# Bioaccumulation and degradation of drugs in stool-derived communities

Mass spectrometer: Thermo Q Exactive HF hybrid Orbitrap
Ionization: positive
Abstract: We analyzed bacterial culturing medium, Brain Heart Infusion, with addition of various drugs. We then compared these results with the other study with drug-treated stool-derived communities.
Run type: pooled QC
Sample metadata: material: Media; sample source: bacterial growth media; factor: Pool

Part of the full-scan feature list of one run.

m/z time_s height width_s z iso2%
224.0117 47 7.1e5 14 - -
130.0499 47 3.7e5 8 - -
110.0203 48 5.0e6 22 - -
317.0303 48 1.8e6 4 - -
328.9154 48 1.7e6 10 - -
358.0567 48 1.2e6 4 - -
441.2708 48 9.1e5 4 1 -
425.9715 48 8.9e5 8 - -
280.1811 48 5.1e5 3 - -
323.0962 48 3.9e5 6 - -
88.1125 48 4.7e6 3 - -
113.9639 48 2.0e6 21 - -
110.0651 48 1.9e6 4 - -
257.1497 48 1.9e6 4 1 -
168.1133 48 1.8e6 3 - -
321.0697 48 1.6e6 3 - -
245.1496 48 1.6e6 7 - -
197.0922 48 1.5e6 3 - -
139.9879 48 1.4e6 17 - -
280.0433 48 1.3e6 3 - -
271.1653 48 1.2e6 5 - -
423.1034 48 1.1e6 4 1 -
210.1125 48 1.0e6 5 - -
255.1340 48 1.0e6 5 - -
493.2659 48 8.7e5 4 1 -
234.1337 48 8.1e5 2 - -
327.1551 48 6.6e5 5 - -
238.1074 48 6.2e5 7 - -
75.5611 48 5.8e5 2 - -
396.2130 48 5.7e5 4 - -
95.0607 48 5.1e5 11 - -
195.1229 48 4.5e5 26 - -
171.1129 48 4.3e5 3 - -
75.5623 48 3.9e5 5 - -
226.0121 48 3.8e5 7 - -
455.2868 48 3.6e5 3 - -
185.0970 49 4.8e6 4 1 -
437.1167 49 1.6e6 4 1 -
211.1266 49 1.1e6 3 - -
200.9957 49 9.5e5 12 - -
194.1037 49 8.9e5 4 - -
181.9883 49 7.4e5 14 - -
223.9884 49 6.9e5 11 - -
305.8994 49 5.5e5 9 - -
70.2995 49 4.8e5 2 - -
246.1337 49 4.7e5 6 - -
252.1344 49 4.5e5 3 - -
253.1183 49 4.5e5 3 - -
178.0863 49 4.4e5 4 - -
70.3007 49 3.6e5 3 - -
425.1168 49 3.5e5 2 - -
308.1342 49 3.4e5 4 - -
60.0450 49 2.9e6 36 - -
180.9898 49 1.7e6 15 - -
303.1551 49 4.0e5 5 - -
98.5124 49 3.2e6 23 - -
166.1420 49 2.1e6 6 - -
266.1653 49 1.5e6 6 - -
97.9691 49 1.2e6 15 - -
113.0348 49 1.1e6 3 - -
110.5220 49 4.6e5 14 - -
307.9786 49 4.2e5 5 - -
249.0058 49 4.0e5 2 - -
240.1221 49 4.0e5 10 - -
273.1810 49 4.0e5 9 - -
200.0854 49 3.7e5 3 - -
439.9841 49 3.6e5 5 - -
129.0660 50 8.4e5 4 - -
387.0885 50 3.6e5 3 - -
152.0707 50 9.5e5 8 - -
153.1023 50 4.6e5 7 - -
170.6228 50 3.7e5 2 - -
138.9954 51 3.0e6 15 - -
344.2181 51 2.7e6 8 1 -
299.0325 51 2.4e6 4 1 -
116.1436 51 1.7e6 14 - -
277.1384 51 1.5e6 5 - -
480.1543 51 1.1e6 2 1 -
340.0591 51 1.1e6 5 - -
187.1077 51 7.8e5 5 - -
294.0535 51 7.7e5 4 - -
279.1342 51 6.1e5 9 - -
192.0767 51 6.1e5 4 - -
305.1131 51 6.1e5 3 - -
255.1703 51 5.3e5 7 - -
239.1027 51 4.3e5 7 - -
287.0326 51 3.7e5 3 - -
197.1108 51 2.4e6 6 - -
159.9692 51 2.1e6 14 - -
115.0868 51 1.6e6 4 - -
326.0433 51 1.3e6 4 - -
192.0690 51 1.2e6 5 - -
285.1436 51 5.2e5 8 - -
77.0455 51 3.5e5 7 - -
285.0167 52 1.7e6 4 - -
466.1396 52 1.2e6 4 1 -
172.0968 52 1.2e6 9 - -
280.0374 52 1.0e6 3 - -
254.1499 52 9.0e5 4 - -
141.1023 52 6.6e5 6 - -
